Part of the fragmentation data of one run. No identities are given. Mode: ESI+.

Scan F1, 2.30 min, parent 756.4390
70.0706:14, 84.0497:94, 84.0840:62, 85.0880:14, 91.0575:22, 102.0576:100, 115.0933:48, 129.1088:80, 136.0826:96, 226.1293:29, 480.2295:22, 546.2955:17, 550.2694:31, 567.2994:48, 659.3292:26, 685.3310:27, 713.3898:16, 730.3633:26

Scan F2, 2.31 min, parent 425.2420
149.0624:5, 163.0360:4, 163.0748:5, 203.1031:6, 215.0744:4, 217.1255:3, 245.1210:6, 246.1276:5, 257.1170:4, 259.1006:40, 259.1437:6, 313.1617:6, 313.1859:9, 363.2418:3, 389.2170:3, 407.2204:7, 408.2259:11, 425.2406:100

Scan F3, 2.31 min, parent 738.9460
70.0679:24, 84.0471:34, 86.0997:18, 91.0619:11, 101.0739:13, 102.0578:37, 115.0912:92, 132.1107:9, 136.0809:100, 153.1087:11, 198.1288:9, 226.1236:57, 247.1212:13, 249.1673:18, 302.1447:15, 344.1708:11, 523.2675:11, 673.4622:17

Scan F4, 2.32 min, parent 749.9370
70.0702:24, 84.0479:66, 86.0986:18, 97.0807:16, 102.0602:71, 115.0900:100, 119.0530:15, 136.0801:25, 185.1332:23, 226.1262:31, 347.1613:15, 439.2360:11, 454.2106:21, 552.3327:20, 553.3238:33, 567.2976:24, 606.3428:17, 731.3777:29

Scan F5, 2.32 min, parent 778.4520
70.0689:15, 84.0482:47, 86.0998:25, 102.0597:70, 115.0901:100, 116.0850:13, 129.1070:20, 136.0809:40, 185.1360:20, 226.1263:29, 282.2860:35, 296.3056:17, 482.2489:31, 557.7781:13, 562.3798:11, 565.7797:12, 595.3227:14, 758.3826:11

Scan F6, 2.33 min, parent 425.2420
147.0453:12, 147.1194:11, 149.0647:16, 160.0930:10, 177.1422:10, 213.0912:10, 217.1236:13, 242.0792:18, 245.1304:45, 259.0986:100, 259.1355:17, 260.1057:18, 261.1068:10, 313.1872:13, 381.2122:9, 382.2119:10, 389.2155:18, 407.2246:32

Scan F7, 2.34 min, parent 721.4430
70.0693:48, 84.0499:37, 86.1000:41, 102.0585:47, 115.0913:100, 124.1186:17, 136.0827:11, 169.1382:12, 198.1296:17, 226.1272:69, 231.1048:26, 237.2296:16, 249.1674:19, 254.2533:31, 384.2859:14, 473.2828:12, 570.3297:16, 661.4419:13

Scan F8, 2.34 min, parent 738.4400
70.0691:33, 84.0485:38, 86.1015:22, 101.0764:10, 102.0587:36, 115.0907:93, 116.0942:9, 119.0544:10, 136.0806:100, 137.0836:10, 198.1305:13, 202.0948:9, 226.1267:58, 231.1049:18, 247.1150:11, 249.1684:25, 620.3227:13, 673.4706:17

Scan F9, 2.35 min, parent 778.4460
70.0687:21, 84.0479:63, 86.1013:23, 102.0582:90, 115.0904:100, 116.0752:28, 119.0553:11, 129.1104:17, 136.0812:59, 185.1354:11, 226.1280:19, 282.2844:30, 454.2180:14, 482.2563:20, 492.7287:12, 567.2944:14, 769.9213:11, 778.4572:12

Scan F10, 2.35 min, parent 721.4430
70.0693:52, 84.0492:34, 86.1006:39, 102.0582:46, 115.0907:95, 124.1170:15, 136.0795:17, 169.1410:11, 196.1472:24, 197.1315:17, 198.1325:18, 226.1240:100, 231.1065:23, 249.1680:24, 254.2527:13, 339.2122:21, 384.2856:13, 473.2915:12

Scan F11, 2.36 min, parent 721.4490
70.0696:29, 84.0487:39, 86.0995:27, 102.0602:56, 115.0915:100, 136.0788:14, 169.1391:15, 197.1306:13, 198.1305:32, 203.1067:14, 226.1245:85, 231.1050:15, 249.1685:19, 254.2572:15, 339.2124:23, 473.2891:17, 570.3389:17, 661.4310:16

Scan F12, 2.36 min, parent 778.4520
70.0706:25, 84.0497:98, 84.0847:36, 86.1015:23, 102.0589:98, 115.0904:100, 116.0761:27, 129.1069:56, 136.0831:70, 140.1133:28, 185.1360:32, 226.1238:44, 274.1323:15, 282.2844:46, 321.1479:20, 567.3052:23, 595.3285:19, 730.3978:16

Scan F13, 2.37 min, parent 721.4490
70.0690:40, 84.0486:35, 86.1025:22, 102.0596:48, 115.0914:100, 136.0811:11, 169.1397:13, 198.1324:9, 203.1089:9, 226.1253:70, 227.1267:9, 231.1081:18, 243.1139:10, 254.2562:17, 294.1861:9, 347.2134:10, 473.2935:9, 570.3448:18

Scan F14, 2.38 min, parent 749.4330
70.0684:26, 84.0475:43, 86.0995:12, 91.0593:7, 102.0592:81, 115.0908:100, 136.0809:38, 226.1265:10, 291.1516:9, 319.1448:8, 454.2162:33, 496.2668:8, 543.2657:7, 567.3041:30, 568.3044:8, 684.3102:7, 730.3624:18, 731.3622:7

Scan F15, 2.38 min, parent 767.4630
70.0690:35, 84.0479:36, 84.0850:36, 86.1005:28, 91.0577:13, 102.0595:56, 115.0909:81, 129.1078:47, 136.0811:100, 195.1196:12, 198.1289:21, 203.1072:15, 226.1256:82, 231.1057:15, 246.1322:14, 249.1686:36, 389.1986:12, 620.3289:13

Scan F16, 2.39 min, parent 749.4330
70.0693:27, 84.0494:41, 86.1022:10, 102.0588:56, 103.0617:5, 115.0914:100, 116.0947:6, 136.0809:40, 226.1268:19, 454.2201:20, 455.2225:6, 532.3861:9, 567.3024:31, 568.3037:6, 583.2673:7, 684.3033:6, 730.3741:7, 731.3576:7

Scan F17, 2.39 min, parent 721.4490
70.0687:31, 84.0480:32, 86.0996:32, 102.0610:30, 115.0893:75, 120.0798:10, 136.0801:17, 169.1391:12, 181.1045:11, 183.1569:13, 197.1312:14, 203.1102:16, 226.1246:100, 227.1280:15, 249.1673:12, 254.2555:18, 371.1889:15, 570.3412:9

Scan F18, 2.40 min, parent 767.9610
70.0679:35, 84.0486:44, 84.0848:27, 86.0993:29, 91.0593:10, 102.0597:45, 115.0913:89, 129.1063:41, 136.0807:100, 198.1295:13, 226.1248:75, 227.1276:11, 231.1043:13, 247.1138:17, 249.1676:36, 389.1944:14, 523.2698:11, 620.3276:19

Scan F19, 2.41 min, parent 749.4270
70.0686:43, 84.0483:52, 85.0505:8, 86.1001:9, 91.0591:13, 102.0598:61, 115.0907:100, 116.0969:7, 136.0809:40, 226.1283:8, 383.1883:7, 454.2209:31, 455.2133:8, 529.2681:12, 532.3898:8, 567.3031:41, 568.3143:9, 730.3693:16

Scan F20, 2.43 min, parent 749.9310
70.0687:100, 84.0475:73, 86.1009:27, 98.0711:16, 102.0595:95, 115.0909:98, 116.0944:18, 119.0542:26, 136.0804:49, 157.0995:14, 193.0818:20, 226.1214:18, 396.1586:12, 454.2145:34, 567.3005:16, 569.2993:20, 573.2478:14, 628.2828:14

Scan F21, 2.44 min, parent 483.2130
103.0588:39, 120.0696:48, 126.0585:50, 129.0659:97, 145.0719:33, 148.0611:58, 170.0823:37, 216.0786:34, 276.2170:54, 280.2187:32, 282.1173:53, 311.1135:100, 339.1103:33, 344.7870:51, 365.8388:32, 368.2472:61, 381.0368:32, 465.3128:33

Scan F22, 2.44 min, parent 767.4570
70.0685:39, 84.0477:35, 84.0848:19, 86.1000:23, 102.0593:48, 115.0919:100, 119.0532:12, 129.1059:22, 136.0802:90, 169.1393:15, 198.1306:21, 226.1265:93, 231.1052:18, 247.1206:15, 249.1684:32, 389.1906:23, 398.3369:12, 620.3184:14

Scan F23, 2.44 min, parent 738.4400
70.0692:29, 84.0482:27, 86.1003:22, 91.0561:9, 102.0595:29, 115.0913:100, 119.0537:12, 136.0800:69, 141.1044:11, 198.1295:18, 226.1244:50, 231.1082:9, 247.1158:16, 249.1675:24, 264.1432:9, 389.1923:10, 620.3235:11, 673.4825:10

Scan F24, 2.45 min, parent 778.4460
70.0709:17, 84.0475:40, 84.0848:40, 102.0590:100, 115.0918:30, 129.1067:42, 136.0816:71, 226.1245:18, 246.1276:15, 249.1695:15, 510.2621:9, 526.2148:9, 567.2964:12, 615.3271:15, 638.2831:16, 680.3779:9, 743.3958:13, 778.4391:11

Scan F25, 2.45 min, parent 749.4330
70.0725:23, 84.0477:65, 102.0591:84, 115.0920:100, 136.0784:69, 208.1168:21, 226.1183:14, 291.1415:14, 319.1792:23, 370.2060:13, 406.6934:20, 447.2551:16, 454.2162:42, 482.2073:13, 496.2699:17, 533.3827:15, 552.3384:15, 713.3445:14

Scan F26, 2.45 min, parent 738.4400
70.0695:28, 84.0480:32, 86.1001:20, 91.0565:11, 102.0588:30, 115.0909:96, 136.0801:100, 137.0819:13, 153.1077:8, 198.1284:17, 202.0914:11, 226.1269:35, 227.1215:11, 231.0997:11, 247.1186:19, 249.1685:34, 284.1340:9, 389.1888:11

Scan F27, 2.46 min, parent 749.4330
70.0700:36, 84.0480:26, 102.0577:48, 115.0915:100, 119.0501:13, 136.0817:62, 226.1229:46, 231.1084:25, 374.2124:13, 442.2607:13, 454.2070:13, 543.2803:14, 544.2719:16, 567.3057:52, 617.3513:13, 670.3358:16, 715.3961:14, 719.3683:12

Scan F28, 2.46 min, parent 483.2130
110.0614:36, 133.1071:17, 136.0816:26, 138.0737:18, 147.0853:20, 164.0063:30, 179.0835:24, 188.0766:23, 209.1398:17, 286.2581:16, 291.0920:18, 310.0891:100, 310.1029:42, 310.1128:46, 336.2974:56, 403.2643:15, 425.8063:20, 457.9482:16

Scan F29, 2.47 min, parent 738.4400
70.0701:32, 84.0480:34, 86.0977:37, 91.0567:18, 102.0613:40, 115.0899:93, 136.0810:100, 141.1058:25, 226.1246:50, 231.1031:29, 249.1664:33, 260.1508:16, 275.1779:25, 278.1538:16, 396.3224:17, 517.2601:13, 523.2580:18, 673.4780:17

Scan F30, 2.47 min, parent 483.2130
86.1002:4, 91.0618:4, 102.0604:5, 102.1005:9, 119.0527:5, 151.1182:6, 156.0862:7, 173.1052:4, 180.0460:5, 186.0644:5, 208.0547:4, 220.1047:4, 239.1736:8, 243.1368:7, 310.1179:34, 338.1074:5, 353.2748:4, 483.2115:100
